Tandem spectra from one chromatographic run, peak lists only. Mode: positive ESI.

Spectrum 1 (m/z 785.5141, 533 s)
87.0425; 1849 | 184.0729; 337 | 203.1271; 451 | 258.1579; 359 | 337.1145; 349 | 762.5083; 334 | 763.0204; 318 | 783.0333; 2932 | 783.5374; 2952 | 785.5147; 10000

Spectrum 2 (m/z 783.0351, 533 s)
87.0420; 9185 | 184.0688; 2388 | 200.1214; 1674 | 203.1258; 1653 | 486.2581; 1449 | 762.4921; 2000 | 763.0117; 2693 | 763.5049; 1388 | 780.5476; 1919 | 783.0386; 10000

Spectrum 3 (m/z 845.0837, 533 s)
117.0925; 955 | 365.1366; 833 | 666.6384; 993 | 684.6506; 1666 | 685.6447; 970 | 842.1081; 2246 | 842.6119; 1489 | 843.1012; 1924 | 843.5497; 1229 | 845.0830; 10000

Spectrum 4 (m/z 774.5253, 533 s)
81.0301; 2222 | 87.0424; 10000 | 203.1265; 2893 | 215.1497; 1421 | 229.1387; 1731 | 233.1767; 1370 | 291.2073; 1809 | 598.3975; 1576 | 771.0132; 1525 | 771.5282; 1550

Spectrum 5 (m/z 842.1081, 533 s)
81.0301; 3826 | 175.1324; 4490 | 313.1959; 2959 | 331.2304; 4336 | 365.1326; 7808 | 666.6379; 3674 | 684.6512; 4438 | 839.2503; 3215 | 839.5818; 2754 | 842.1069; 10000

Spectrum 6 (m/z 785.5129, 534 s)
87.0422; 1029 | 184.0728; 335 | 200.1190; 396 | 233.1770; 294 | 486.2653; 262 | 762.5037; 308 | 763.0182; 235 | 783.0362; 3169 | 783.5364; 3047 | 785.5148; 10000

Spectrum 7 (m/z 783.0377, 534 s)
87.0432; 6948 | 117.0901; 1235 | 203.1308; 998 | 337.1042; 1045 | 762.5117; 1971 | 763.0172; 2067 | 763.5106; 1116 | 780.5651; 1247 | 781.0610; 1532 | 783.0330; 10000

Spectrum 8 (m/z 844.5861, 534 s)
117.0922; 433 | 264.2675; 381 | 282.2804; 500 | 365.1382; 462 | 666.6415; 1052 | 684.6501; 1351 | 685.6556; 814 | 842.0972; 2032 | 842.6107; 1052 | 844.5822; 10000

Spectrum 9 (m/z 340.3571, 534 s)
105.0340; 1616 | 128.1075; 608 | 163.0723; 2776 | 212.1949; 646 | 232.9131; 665 | 303.3034; 1273 | 338.1022; 10000 | 338.3299; 1674 | 338.7414; 646 | 340.3568; 9980

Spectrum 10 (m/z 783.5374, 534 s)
87.0422; 5698 | 157.1245; 873 | 200.1203; 951 | 203.1281; 2892 | 229.1444; 1068 | 762.5146; 2176 | 780.5617; 2519 | 781.0628; 2433 | 781.5533; 1037 | 783.5394; 10000

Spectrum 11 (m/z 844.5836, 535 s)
117.0909; 591 | 186.1208; 317 | 365.1338; 359 | 666.6332; 294 | 684.6500; 778 | 685.6594; 353 | 841.5660; 585 | 842.1002; 1271 | 842.6116; 1866 | 844.5827; 10000

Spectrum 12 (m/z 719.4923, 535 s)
87.0419; 1617 | 115.0748; 760 | 117.0909; 1488 | 215.1580; 1053 | 233.1749; 1086 | 235.1635; 858 | 306.2784; 2030 | 717.0102; 1639 | 717.5189; 1313 | 719.4929; 10000

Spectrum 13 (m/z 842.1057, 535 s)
117.0901; 3394 | 159.1402; 2326 | 175.1319; 2674 | 244.1669; 1302 | 291.2240; 2534 | 684.6514; 2953 | 839.5222; 1512 | 839.5571; 1744 | 839.6270; 2768 | 842.1042; 10000

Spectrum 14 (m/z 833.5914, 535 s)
101.0956; 1493 | 115.0732; 1978 | 117.0898; 10000 | 175.1348; 4758 | 186.1239; 2164 | 215.1464; 2108 | 233.1751; 2482 | 244.1647; 1829 | 273.1889; 1754 | 830.5957; 1138

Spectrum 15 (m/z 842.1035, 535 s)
117.0895; 3318 | 175.1321; 2277 | 186.1211; 1337 | 203.1304; 1019 | 365.1382; 1371 | 666.6350; 1087 | 684.6523; 2039 | 834.0927; 1438 | 839.5877; 1257 | 842.1024; 10000

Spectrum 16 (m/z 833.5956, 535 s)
81.0291; 1902 | 87.0422; 2428 | 101.0951; 1936 | 117.0906; 10000 | 175.1323; 4500 | 215.1483; 1595 | 233.1726; 2310 | 244.1658; 3821 | 273.1891; 2292 | 302.2148; 2360

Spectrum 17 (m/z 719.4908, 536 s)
99.0792; 1156 | 117.0891; 2166 | 157.1251; 889 | 175.1295; 569 | 177.1226; 630 | 206.1388; 1191 | 306.2828; 578 | 717.0071; 1346 | 717.5144; 1726 | 719.4921; 10000

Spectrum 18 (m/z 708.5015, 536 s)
99.0801; 699 | 117.0888; 568 | 157.1205; 1046 | 184.0717; 1422 | 206.1381; 831 | 365.1359; 10000 | 366.1374; 1064 | 704.9723; 1004 | 705.4680; 1022 | 705.5853; 544

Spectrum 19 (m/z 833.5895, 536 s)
81.0298; 1488 | 87.0426; 1666 | 117.0890; 10000 | 175.1329; 7124 | 186.1243; 4514 | 215.1449; 4783 | 233.1747; 4375 | 244.1625; 2480 | 273.1847; 2688 | 291.2168; 1469

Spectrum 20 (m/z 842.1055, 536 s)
117.0897; 6931 | 118.0934; 1501 | 175.1337; 3261 | 273.6981; 1609 | 291.2163; 1395 | 365.1376; 1566 | 838.5944; 1459 | 839.6357; 2103 | 840.1470; 1845 | 842.1065; 10000

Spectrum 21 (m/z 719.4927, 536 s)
99.0802; 982 | 108.0843; 569 | 117.0900; 1139 | 157.1233; 1221 | 175.1321; 792 | 233.1718; 511 | 306.2801; 809 | 717.0164; 1543 | 717.5170; 1477 | 719.4890; 10000

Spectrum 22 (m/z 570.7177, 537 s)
87.0426; 850 | 175.1355; 814 | 199.1412; 832 | 283.2775; 995 | 527.3606; 669 | 534.8759; 705 | 565.8494; 651 | 568.3796; 705 | 568.5771; 1302 | 570.7187; 10000

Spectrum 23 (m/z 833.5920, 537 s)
99.0770; 1354 | 117.0898; 10000 | 175.1318; 6978 | 186.1250; 3718 | 215.1427; 2418 | 233.1716; 2220 | 244.1653; 2115 | 273.1893; 1931 | 302.2084; 1814 | 831.6011; 1393

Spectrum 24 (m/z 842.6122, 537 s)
87.0455; 1250 | 99.0777; 1448 | 117.0901; 4725 | 175.1353; 3049 | 233.1746; 1754 | 337.1043; 1281 | 447.3005; 1205 | 839.5769; 1616 | 839.6483; 1129 | 842.6054; 10000

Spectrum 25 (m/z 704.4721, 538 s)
87.0421; 1020 | 99.0783; 601 | 184.0725; 7485 | 206.1390; 1230 | 337.0984; 724 | 365.1361; 10000 | 366.1409; 1364 | 701.9982; 2365 | 702.4941; 1049 | 704.4706; 8857

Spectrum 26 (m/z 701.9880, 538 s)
117.0894; 773 | 184.0717; 10000 | 185.0710; 816 | 365.1364; 2686 | 698.4426; 1224 | 698.9595; 1547 | 699.4650; 2137 | 699.9781; 1987 | 700.0234; 967 | 701.9858; 4426

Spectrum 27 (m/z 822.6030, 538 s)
117.0894; 9097 | 137.1087; 1874 | 175.1330; 10000 | 204.1540; 4593 | 231.1661; 1934 | 233.1739; 7919 | 380.2659; 1844 | 679.4633; 2236 | 820.5870; 3475 | 820.8962; 3173

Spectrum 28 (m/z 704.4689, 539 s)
99.0797; 924 | 157.1233; 1812 | 184.0725; 10000 | 185.0752; 859 | 293.7042; 832 | 365.1352; 7827 | 366.1406; 1840 | 701.9935; 2551 | 702.4969; 2319 | 704.4695; 9399

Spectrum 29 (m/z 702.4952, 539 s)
99.0799; 1220 | 157.1238; 1351 | 184.0717; 10000 | 185.0771; 1505 | 365.1319; 4810 | 366.1400; 865 | 698.9553; 1042 | 699.4619; 1576 | 699.5340; 817 | 699.9738; 1919

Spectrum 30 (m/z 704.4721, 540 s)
99.0770; 1162 | 124.9979; 923 | 157.1221; 1003 | 175.1297; 894 | 184.0721; 8628 | 365.1355; 10000 | 366.1438; 775 | 701.9954; 3276 | 702.4922; 2185 | 704.4694; 6138

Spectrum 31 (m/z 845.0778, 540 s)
117.0882; 595 | 233.1754; 370 | 684.6527; 515 | 841.5853; 684 | 841.8947; 535 | 842.1032; 1388 | 842.5987; 1947 | 843.1100; 1355 | 843.5760; 1781 | 845.0840; 10000

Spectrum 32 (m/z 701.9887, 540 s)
124.9995; 651 | 184.0714; 10000 | 365.1380; 2213 | 384.3222; 670 | 698.4548; 1534 | 698.9585; 1592 | 699.3848; 651 | 699.4980; 1078 | 699.9816; 1670 | 701.9982; 1913

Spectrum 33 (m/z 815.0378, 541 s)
87.0440; 1653 | 99.0785; 1187 | 117.0886; 1926 | 157.1210; 1266 | 203.1239; 1662 | 792.0302; 1504 | 812.0613; 4360 | 812.5640; 3728 | 813.0626; 3200 | 815.0394; 10000

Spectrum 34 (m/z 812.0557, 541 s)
87.0415; 6372 | 99.0784; 1786 | 117.0901; 4204 | 175.1347; 3132 | 313.1897; 1813 | 337.1081; 2307 | 389.2596; 2115 | 792.0302; 2720 | 808.5556; 2693 | 812.0597; 10000

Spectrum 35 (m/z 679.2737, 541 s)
337.0551; 230 | 337.1029; 4521 | 338.1093; 1135 | 365.0945; 537 | 365.1360; 10000 | 366.1384; 2048 | 631.3919; 235 | 676.4582; 264 | 677.3475; 235 | 677.3972; 665

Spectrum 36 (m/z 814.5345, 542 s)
87.0426; 1476 | 117.0928; 519 | 235.1602; 433 | 287.1844; 421 | 389.2487; 409 | 791.5255; 913 | 792.0319; 511 | 812.0579; 3877 | 812.5591; 3191 | 814.5332; 10000

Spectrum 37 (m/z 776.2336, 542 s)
223.0634; 3159 | 225.0418; 6226 | 281.0510; 3250 | 285.0083; 5195 | 299.0584; 4866 | 355.0708; 8115 | 359.0284; 3279 | 371.1001; 10000 | 429.0833; 3188 | 445.1213; 3442

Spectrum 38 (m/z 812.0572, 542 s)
87.0427; 3987 | 117.0888; 2734 | 157.1225; 1417 | 175.1299; 2059 | 337.1040; 1417 | 438.2900; 2108 | 792.0324; 1549 | 809.5892; 2207 | 810.0854; 1780 | 812.0562; 10000

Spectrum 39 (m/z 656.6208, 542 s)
117.0905; 1663 | 264.2649; 2786 | 282.2806; 4688 | 337.1023; 2139 | 338.1075; 4297 | 339.1093; 2593 | 620.6046; 1814 | 638.6129; 2593 | 653.7693; 2181 | 656.6259; 10000

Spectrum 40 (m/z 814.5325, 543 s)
87.0422; 2074 | 117.0879; 287 | 229.1429; 327 | 525.8515; 300 | 650.6439; 320 | 791.5397; 508 | 792.0298; 765 | 812.0625; 2496 | 812.5604; 2747 | 814.5342; 10000

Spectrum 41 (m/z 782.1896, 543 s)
87.0435; 2251 | 301.0641; 2762 | 337.1058; 2967 | 355.0634; 3119 | 357.0712; 4503 | 358.0653; 2072 | 371.1021; 3530 | 372.1003; 1995 | 431.0796; 2710 | 782.1843; 10000

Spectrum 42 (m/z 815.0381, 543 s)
87.0425; 1783 | 203.1256; 360 | 258.1636; 383 | 791.5261; 736 | 792.0354; 665 | 792.5485; 315 | 812.0579; 4537 | 812.5596; 4120 | 813.0641; 1857 | 815.0364; 10000

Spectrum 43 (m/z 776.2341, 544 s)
117.0906; 5562 | 225.0455; 4919 | 281.0503; 3228 | 285.0090; 4473 | 299.0602; 7378 | 355.0708; 10000 | 359.0280; 3833 | 371.1014; 9937 | 445.1163; 6294 | 446.1233; 2715

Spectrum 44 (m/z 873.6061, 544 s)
175.1320; 909 | 291.2171; 746 | 302.2157; 645 | 559.5197; 902 | 593.2768; 451 | 870.6273; 497 | 871.1258; 1965 | 871.5771; 986 | 871.6277; 2105 | 873.6018; 10000

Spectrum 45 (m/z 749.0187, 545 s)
87.0437; 2638 | 101.0946; 1838 | 175.1351; 1696 | 745.1771; 3659 | 745.5162; 3517 | 745.8427; 2231 | 746.5200; 1712 | 746.5519; 2952 | 747.5034; 1681 | 749.0142; 10000

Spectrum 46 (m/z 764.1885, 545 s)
87.0414; 2695 | 99.0792; 1847 | 101.0694; 1717 | 117.0893; 2261 | 200.1224; 1434 | 325.2202; 2086 | 525.3475; 2108 | 761.8669; 2086 | 762.5266; 5000 | 764.1925; 10000

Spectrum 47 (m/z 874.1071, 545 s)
117.0898; 569 | 244.1560; 312 | 248.1606; 307 | 365.1331; 301 | 870.6205; 624 | 871.1284; 2118 | 871.6191; 1700 | 872.1274; 1343 | 872.5856; 1455 | 874.1049; 10000

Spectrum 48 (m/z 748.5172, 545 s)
87.0424; 1517 | 157.1206; 1403 | 744.8464; 2844 | 745.1799; 3611 | 745.5147; 3765 | 745.8438; 1691 | 746.0328; 1133 | 746.1855; 1306 | 746.5181; 1882 | 748.5154; 10000

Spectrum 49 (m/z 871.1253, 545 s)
87.0402; 2467 | 117.0889; 4802 | 175.1346; 4890 | 244.1652; 3127 | 337.1034; 3569 | 559.5197; 2644 | 593.2743; 2776 | 621.4126; 2952 | 868.6830; 4009 | 871.1198; 10000

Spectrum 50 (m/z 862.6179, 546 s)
101.0736; 1199 | 115.0731; 1927 | 117.0890; 10000 | 175.1322; 4475 | 186.1227; 2571 | 233.1745; 3213 | 244.1649; 4604 | 273.1889; 2056 | 860.8998; 1649 | 860.9459; 1306

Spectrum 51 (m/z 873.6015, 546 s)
117.0887; 488 | 175.1285; 493 | 233.1723; 334 | 273.1882; 415 | 587.5494; 270 | 870.1292; 265 | 870.6235; 507 | 871.1285; 2539 | 871.6281; 1608 | 873.6039; 10000

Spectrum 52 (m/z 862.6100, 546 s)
81.0298; 2759 | 117.0913; 10000 | 175.1332; 8813 | 186.1223; 3582 | 215.1471; 6187 | 233.1749; 4072 | 244.1681; 1985 | 273.1905; 2551 | 291.2226; 3840 | 331.2299; 1624

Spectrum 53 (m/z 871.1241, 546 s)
117.0906; 3665 | 175.1325; 4285 | 256.1672; 1383 | 273.1866; 3042 | 533.2565; 2627 | 593.2748; 1567 | 594.2852; 1729 | 679.4606; 1383 | 868.6732; 1936 | 871.1213; 10000

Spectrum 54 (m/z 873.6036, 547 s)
117.0898; 446 | 175.1315; 333 | 186.1229; 326 | 233.1735; 213 | 302.2085; 257 | 533.2540; 230 | 593.2761; 217 | 871.1284; 2180 | 871.6254; 2590 | 873.6026; 10000

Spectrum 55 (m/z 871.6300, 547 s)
101.0954; 1274 | 115.0731; 1507 | 117.0896; 3271 | 175.1336; 1976 | 533.2599; 2654 | 593.2746; 2484 | 619.4148; 1253 | 868.6672; 1189 | 869.6592; 1253 | 871.6229; 10000

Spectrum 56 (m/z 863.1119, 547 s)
87.0441; 1716 | 101.0948; 1752 | 115.0730; 1278 | 117.0889; 10000 | 175.1318; 6675 | 186.1258; 2766 | 215.1388; 2820 | 233.1700; 2365 | 273.1844; 1436 | 337.1060; 1611

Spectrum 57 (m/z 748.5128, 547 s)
99.0789; 826 | 117.0923; 1838 | 175.1310; 1207 | 233.1730; 1320 | 744.8434; 1952 | 745.1826; 3596 | 745.5092; 1749 | 745.8492; 1393 | 746.1791; 1207 | 748.5140; 10000

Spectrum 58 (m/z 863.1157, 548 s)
117.0901; 10000 | 118.0923; 1899 | 175.1328; 5459 | 186.1246; 3501 | 215.1464; 1288 | 233.1740; 4780 | 244.1685; 2023 | 273.1827; 2490 | 291.2201; 1412 | 302.2100; 2280

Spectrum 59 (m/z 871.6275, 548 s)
117.0912; 7001 | 175.1317; 3953 | 233.1755; 3907 | 371.2409; 1722 | 583.4164; 1546 | 593.2778; 4130 | 868.6530; 1656 | 869.1563; 1722 | 870.1096; 1921 | 871.6248; 10000

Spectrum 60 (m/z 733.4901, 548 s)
87.0420; 1703 | 99.0791; 1562 | 117.0930; 1438 | 157.1197; 1672 | 175.1339; 2297 | 235.1603; 1531 | 337.1062; 1484 | 731.0131; 3970 | 731.5182; 4187 | 733.4956; 10000

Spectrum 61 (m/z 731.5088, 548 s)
87.0438; 3059 | 99.0783; 3823 | 117.0895; 2233 | 157.1217; 3027 | 175.1331; 2233 | 727.9727; 6270 | 728.4917; 9663 | 728.9876; 6206 | 729.5085; 5078 | 731.5176; 10000

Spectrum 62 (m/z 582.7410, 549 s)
80.9461; 4131 | 81.0291; 3413 | 117.0915; 10000 | 186.1262; 3474 | 215.1452; 6406 | 296.2549; 4370 | 310.3051; 4431 | 324.2884; 5811 | 437.2747; 3232 | 580.5511; 4370

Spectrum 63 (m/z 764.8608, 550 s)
87.0423; 2197 | 101.0703; 1931 | 101.0955; 1480 | 117.0905; 1271 | 438.2865; 1341 | 762.2171; 1607 | 762.5326; 4092 | 762.8792; 3237 | 763.2139; 1699 | 764.8568; 10000

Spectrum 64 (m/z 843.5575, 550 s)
87.0424; 1945 | 117.0904; 779 | 203.1265; 578 | 337.1040; 555 | 820.5594; 583 | 841.0787; 2094 | 841.2314; 541 | 841.5776; 3049 | 841.9278; 891 | 843.5562; 10000

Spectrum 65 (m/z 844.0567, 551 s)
87.0428; 1195 | 117.0905; 477 | 200.1207; 378 | 820.5513; 578 | 821.0512; 465 | 841.0796; 3399 | 841.2484; 491 | 841.5796; 3495 | 842.0831; 1774 | 844.0600; 10000

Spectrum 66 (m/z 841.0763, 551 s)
87.0431; 6787 | 115.0727; 1605 | 117.0882; 1873 | 203.1242; 1873 | 820.5540; 3445 | 821.0502; 3462 | 821.5582; 2291 | 839.1130; 2090 | 839.2537; 1488 | 841.0846; 10000

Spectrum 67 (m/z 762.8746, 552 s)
81.0284; 4286 | 87.0427; 8751 | 101.0691; 4064 | 117.0886; 4376 | 157.1202; 4151 | 313.2018; 4376 | 466.3109; 3571 | 496.3309; 3794 | 621.4243; 5537 | 762.8793; 10000

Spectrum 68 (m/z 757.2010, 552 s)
81.0289; 4224 | 87.0421; 5923 | 101.0951; 4692 | 117.0905; 10000 | 157.1214; 4224 | 233.1753; 4868 | 267.1747; 4224 | 380.2401; 5630 | 505.3303; 5044 | 621.4191; 5864

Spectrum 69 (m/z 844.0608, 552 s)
87.0431; 1414 | 820.5454; 794 | 821.0657; 542 | 840.9010; 588 | 841.0839; 3834 | 841.2372; 678 | 841.5801; 3602 | 841.9189; 630 | 842.0829; 1986 | 844.0568; 10000

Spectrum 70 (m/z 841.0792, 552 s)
87.0423; 4773 | 117.0874; 1138 | 203.1278; 1182 | 820.5570; 2476 | 821.0529; 3071 | 821.5585; 1536 | 837.5906; 972 | 838.6044; 2045 | 839.0997; 2585 | 841.0803; 10000

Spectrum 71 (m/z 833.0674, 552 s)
81.0260; 1652 | 87.0426; 10000 | 117.0894; 3303 | 175.1338; 2139 | 200.1209; 3040 | 203.1275; 3677 | 233.1765; 1538 | 258.1605; 1652 | 261.1674; 2083 | 319.2101; 1538

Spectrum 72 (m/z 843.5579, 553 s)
87.0424; 1592 | 200.1202; 353 | 820.5519; 546 | 821.0494; 648 | 840.9150; 511 | 841.0805; 2834 | 841.2252; 426 | 841.5800; 3474 | 841.9070; 399 | 843.5582; 10000

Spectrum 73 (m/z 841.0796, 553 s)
87.0416; 3623 | 117.0925; 1494 | 203.1243; 1344 | 337.0989; 1290 | 820.5508; 3291 | 821.0529; 2527 | 838.6153; 1699 | 839.0947; 1624 | 839.5723; 1344 | 841.0775; 10000

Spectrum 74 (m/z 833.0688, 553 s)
81.0302; 1718 | 87.0423; 10000 | 117.0880; 2192 | 145.0846; 1718 | 200.1225; 2179 | 203.1253; 1886 | 233.1701; 2025 | 258.1659; 1732 | 261.1659; 1984 | 284.7084; 1438

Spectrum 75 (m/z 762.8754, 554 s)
87.0420; 5940 | 101.0702; 4555 | 117.0888; 7678 | 233.1723; 4240 | 409.2715; 6297 | 505.3325; 6339 | 525.3476; 5672 | 737.4956; 4866 | 761.2247; 4375 | 762.8810; 10000

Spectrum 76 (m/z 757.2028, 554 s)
81.0303; 2773 | 87.0422; 7061 | 99.0784; 4348 | 115.0749; 2520 | 117.0905; 10000 | 157.1219; 4482 | 175.1335; 4648 | 233.1710; 3254 | 267.1779; 2983 | 305.8711; 2474

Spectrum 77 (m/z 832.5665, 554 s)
87.0428; 10000 | 117.0880; 1119 | 145.0844; 966 | 175.1309; 1149 | 200.1166; 1119 | 203.1280; 1170 | 233.1707; 926 | 287.1867; 1292 | 291.2236; 814 | 345.2329; 936

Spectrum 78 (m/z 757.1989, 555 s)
81.0286; 4023 | 87.0425; 6772 | 99.0794; 3806 | 101.0949; 4216 | 117.0895; 10000 | 175.1315; 6914 | 247.8275; 3638 | 438.2894; 3423 | 447.2910; 3469 | 554.3675; 5420

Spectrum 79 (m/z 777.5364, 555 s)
157.1196; 1633 | 184.0717; 636 | 215.1421; 948 | 299.0614; 573 | 337.1057; 1172 | 371.1090; 786 | 505.3377; 723 | 775.0529; 1870 | 775.5642; 1808 | 777.5381; 10000

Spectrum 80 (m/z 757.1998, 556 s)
87.0415; 7422 | 99.0793; 6988 | 117.0908; 8829 | 157.1221; 7422 | 186.1264; 6887 | 233.1750; 5787 | 267.1758; 7255 | 447.3008; 5883 | 467.3073; 10000 | 679.4556; 5817

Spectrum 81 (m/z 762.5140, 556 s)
99.0811; 2336 | 101.0702; 3921 | 117.0897; 3267 | 157.1211; 4238 | 363.9156; 2139 | 496.3275; 2812 | 737.4958; 2991 | 760.0450; 4297 | 760.5328; 2554 | 762.5099; 10000

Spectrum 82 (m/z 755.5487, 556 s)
101.0920; 3989 | 117.0898; 10000 | 157.1182; 4421 | 233.1721; 6187 | 247.8293; 4856 | 267.1754; 3584 | 389.2521; 4565 | 438.2864; 4653 | 467.3105; 6387 | 505.3379; 6533

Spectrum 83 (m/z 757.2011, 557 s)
87.0415; 4065 | 99.0784; 5542 | 117.0912; 10000 | 157.1204; 5557 | 175.1311; 4805 | 233.1766; 3237 | 389.2515; 3440 | 438.2827; 3789 | 447.2935; 3281 | 679.4609; 3267

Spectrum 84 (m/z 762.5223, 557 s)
157.1223; 1965 | 175.1307; 1885 | 233.1715; 1615 | 389.2605; 1803 | 525.3532; 1871 | 621.4170; 2140 | 737.5000; 1790 | 760.0350; 4683 | 760.5366; 3984 | 762.5114; 10000

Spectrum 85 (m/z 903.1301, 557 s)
117.0881; 795 | 732.6636; 539 | 899.6113; 546 | 900.1481; 2474 | 900.6158; 1050 | 900.6761; 1472 | 900.9507; 435 | 901.1439; 1396 | 901.6125; 1389 | 903.1266; 10000

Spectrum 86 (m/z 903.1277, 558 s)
117.0900; 951 | 233.1720; 415 | 273.1866; 440 | 899.6351; 348 | 899.9767; 398 | 900.1412; 2661 | 900.6436; 1533 | 901.1452; 1144 | 901.6205; 1697 | 903.1268; 10000

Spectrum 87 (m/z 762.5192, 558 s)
87.0420; 1910 | 99.0783; 2148 | 101.0693; 2091 | 117.0897; 2592 | 186.1216; 1557 | 233.1786; 1774 | 467.3008; 1580 | 760.0314; 2808 | 760.5459; 2683 | 762.5181; 10000

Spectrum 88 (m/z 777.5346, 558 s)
117.0918; 1051 | 145.0867; 562 | 157.1172; 760 | 175.1356; 728 | 186.1258; 624 | 371.1040; 760 | 694.0173; 572 | 775.0598; 2800 | 775.5475; 1477 | 777.5315; 10000

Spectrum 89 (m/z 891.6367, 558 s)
99.0783; 2037 | 117.0911; 10000 | 175.1325; 8184 | 186.1271; 2947 | 215.1439; 4419 | 233.1713; 5078 | 244.1584; 3103 | 273.1851; 4482 | 291.2174; 2852 | 889.6437; 2257

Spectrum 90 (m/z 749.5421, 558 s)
87.0420; 5552 | 99.0778; 6807 | 108.0839; 5615 | 115.0732; 4617 | 117.0889; 10000 | 157.1230; 5767 | 175.1339; 7168 | 215.1444; 5679 | 233.1731; 5957 | 291.2143; 4404

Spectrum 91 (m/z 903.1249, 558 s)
117.0909; 513 | 175.1324; 564 | 233.1792; 407 | 732.6462; 343 | 900.1476; 1763 | 900.6465; 2009 | 901.1461; 1366 | 901.5469; 308 | 901.6198; 1675 | 903.1249; 10000

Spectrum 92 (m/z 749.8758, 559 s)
87.0417; 3696 | 99.0788; 5757 | 108.0836; 4753 | 117.0891; 10000 | 157.1214; 3274 | 166.1269; 3696 | 175.1320; 7534 | 215.1478; 2781 | 233.1736; 3943 | 747.4902; 3450

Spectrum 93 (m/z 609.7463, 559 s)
87.0435; 1181 | 117.0807; 426 | 186.1190; 406 | 244.1629; 629 | 273.1880; 639 | 325.2228; 581 | 331.1754; 397 | 606.4234; 513 | 607.5057; 610 | 609.7464; 10000

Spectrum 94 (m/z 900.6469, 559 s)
81.0301; 2391 | 117.0885; 2778 | 175.1296; 1884 | 215.1426; 1594 | 233.1725; 1643 | 244.1626; 1763 | 587.5626; 2102 | 896.7034; 3406 | 897.6918; 1908 | 900.6499; 10000

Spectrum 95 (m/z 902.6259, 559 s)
87.0432; 184 | 117.0905; 912 | 233.1799; 341 | 899.1384; 294 | 899.6494; 451 | 900.0220; 174 | 900.1487; 2153 | 900.3109; 222 | 900.6523; 1880 | 902.6248; 10000

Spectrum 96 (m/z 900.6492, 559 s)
99.0795; 1943 | 117.0909; 4929 | 175.1322; 5210 | 233.1711; 3860 | 732.6443; 3860 | 735.4940; 2310 | 896.7059; 4761 | 897.6597; 2338 | 898.6766; 2197 | 900.6454; 10000

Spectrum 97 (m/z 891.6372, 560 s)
117.0907; 10000 | 175.1321; 7256 | 186.1236; 2908 | 215.1476; 2247 | 233.1725; 2495 | 244.1621; 2556 | 273.1928; 2969 | 302.2067; 2578 | 795.5364; 2124 | 888.1156; 2227

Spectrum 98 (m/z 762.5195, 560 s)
101.0688; 2914 | 115.0746; 1544 | 117.0898; 2193 | 175.1302; 1806 | 206.1385; 1919 | 389.2512; 1757 | 467.3176; 1620 | 487.3280; 1620 | 737.4941; 2840 | 762.5160; 10000

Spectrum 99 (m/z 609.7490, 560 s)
87.0403; 925 | 117.0898; 1274 | 125.1354; 397 | 175.1331; 727 | 229.1386; 434 | 234.1792; 453 | 247.8310; 378 | 306.2133; 500 | 438.2890; 548 | 609.7484; 10000

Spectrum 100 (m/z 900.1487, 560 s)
117.0881; 3406 | 157.1226; 2025 | 233.1717; 1666 | 349.2723; 1129 | 505.3369; 1183 | 895.7027; 5142 | 896.7056; 3440 | 897.6623; 2186 | 898.1716; 1309 | 900.1459; 10000

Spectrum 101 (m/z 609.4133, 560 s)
81.0298; 1400 | 108.0828; 802 | 117.0927; 1239 | 147.1220; 787 | 157.0979; 1035 | 316.9602; 715 | 331.2161; 1065 | 487.3293; 773 | 607.5096; 831 | 609.4150; 10000

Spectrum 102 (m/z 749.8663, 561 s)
87.0426; 7793 | 99.0787; 4517 | 101.0932; 3896 | 117.0894; 10000 | 137.1051; 4939 | 157.1221; 6230 | 166.1280; 4219 | 175.1303; 8760 | 215.1470; 3796 | 233.1732; 5708

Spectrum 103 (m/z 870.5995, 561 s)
87.0429; 3899 | 280.2610; 2345 | 533.2542; 8662 | 534.2589; 2537 | 592.2647; 2695 | 593.2744; 10000 | 594.2756; 4114 | 692.6580; 2896 | 710.6710; 5073 | 870.5984; 5679

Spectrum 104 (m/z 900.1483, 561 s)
99.0794; 2670 | 117.0907; 4150 | 175.1323; 4967 | 503.3220; 1589 | 621.4340; 2362 | 895.7007; 6005 | 896.7088; 2782 | 897.6597; 1876 | 898.1849; 1655 | 900.1503; 10000

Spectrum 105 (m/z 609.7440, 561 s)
87.0405; 494 | 101.0921; 585 | 117.0885; 625 | 186.1210; 726 | 215.1437; 1028 | 247.8248; 585 | 371.2301; 595 | 545.3718; 555 | 608.1031; 433 | 609.7502; 10000

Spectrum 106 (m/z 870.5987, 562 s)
87.0423; 5737 | 533.2532; 5854 | 534.2611; 3293 | 592.2634; 3516 | 593.2754; 10000 | 594.2780; 4773 | 692.6573; 2849 | 710.6651; 5161 | 850.0749; 2590 | 870.5991; 5234

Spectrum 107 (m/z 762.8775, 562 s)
99.0785; 5000 | 101.0691; 5253 | 117.0889; 3511 | 157.1202; 4824 | 267.1782; 4017 | 496.3210; 3713 | 525.8588; 3207 | 679.4658; 3889 | 737.5057; 6489 | 762.8776; 10000

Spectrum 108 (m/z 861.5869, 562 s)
81.0290; 2467 | 87.0424; 10000 | 117.0894; 1263 | 175.1325; 2151 | 200.1216; 1470 | 203.1243; 1106 | 229.1427; 1871 | 258.1671; 2139 | 261.1651; 1300 | 291.2141; 1227

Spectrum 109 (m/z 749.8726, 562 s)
87.0422; 5479 | 99.0792; 5674 | 108.0836; 5938 | 117.0899; 9277 | 157.1221; 5459 | 166.1292; 4927 | 175.1337; 10000 | 233.1739; 8149 | 291.2132; 3918 | 447.2947; 4062

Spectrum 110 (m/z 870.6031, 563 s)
87.0426; 3989 | 533.2525; 3838 | 534.2530; 2429 | 592.2684; 3137 | 593.2762; 10000 | 594.2789; 3157 | 692.6525; 2081 | 710.6649; 3254 | 850.0723; 2124 | 870.5974; 6689

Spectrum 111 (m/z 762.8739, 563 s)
87.0417; 5841 | 117.0883; 8200 | 157.1192; 5440 | 438.2901; 5959 | 447.2940; 9080 | 505.3369; 6042 | 554.3663; 7798 | 583.3992; 5279 | 737.4973; 7960 | 762.8723; 10000

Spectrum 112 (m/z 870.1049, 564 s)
87.0419; 2849 | 533.2545; 4841 | 534.2590; 1763 | 592.2678; 3130 | 593.2753; 10000 | 594.2759; 2891 | 710.6660; 3755 | 849.5718; 1951 | 850.0798; 2079 | 870.1011; 5029

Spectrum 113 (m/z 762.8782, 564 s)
101.0699; 3713 | 117.0892; 4292 | 157.1226; 2686 | 175.1330; 2966 | 467.3064; 4309 | 496.3258; 4236 | 525.3513; 3899 | 621.4149; 4626 | 737.5049; 3545 | 762.8730; 10000

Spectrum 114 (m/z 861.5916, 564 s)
87.0433; 10000 | 115.0727; 869 | 117.0900; 2382 | 175.1333; 1148 | 203.1242; 1512 | 229.1383; 1470 | 258.1632; 1674 | 261.1693; 1459 | 287.1852; 1449 | 365.1388; 858

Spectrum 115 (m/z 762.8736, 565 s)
87.0427; 3352 | 101.0698; 2788 | 117.0891; 3643 | 157.1227; 2842 | 438.2876; 2952 | 447.2921; 3789 | 525.3491; 3206 | 563.3730; 3188 | 737.5004; 2695 | 762.8723; 10000

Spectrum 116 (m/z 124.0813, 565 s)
80.0460; 4782 | 82.0615; 4130 | 96.8960; 5000 | 115.9637; 10000

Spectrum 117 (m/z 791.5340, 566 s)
99.0796; 1570 | 117.0884; 1785 | 157.1215; 1570 | 235.1578; 1521 | 747.4681; 1223 | 787.5349; 1008 | 788.5345; 1190 | 789.0459; 2910 | 789.5717; 2231 | 791.5308; 10000

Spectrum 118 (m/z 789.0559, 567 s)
99.0804; 4165 | 117.0884; 2427 | 157.1175; 3049 | 769.0248; 2262 | 785.5109; 8525 | 786.0226; 7607 | 786.5285; 8589 | 787.0375; 10000 | 787.4935; 3018 | 789.0649; 3477

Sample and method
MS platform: maXis
Run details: run type: blank
Title: Danone fermentation study
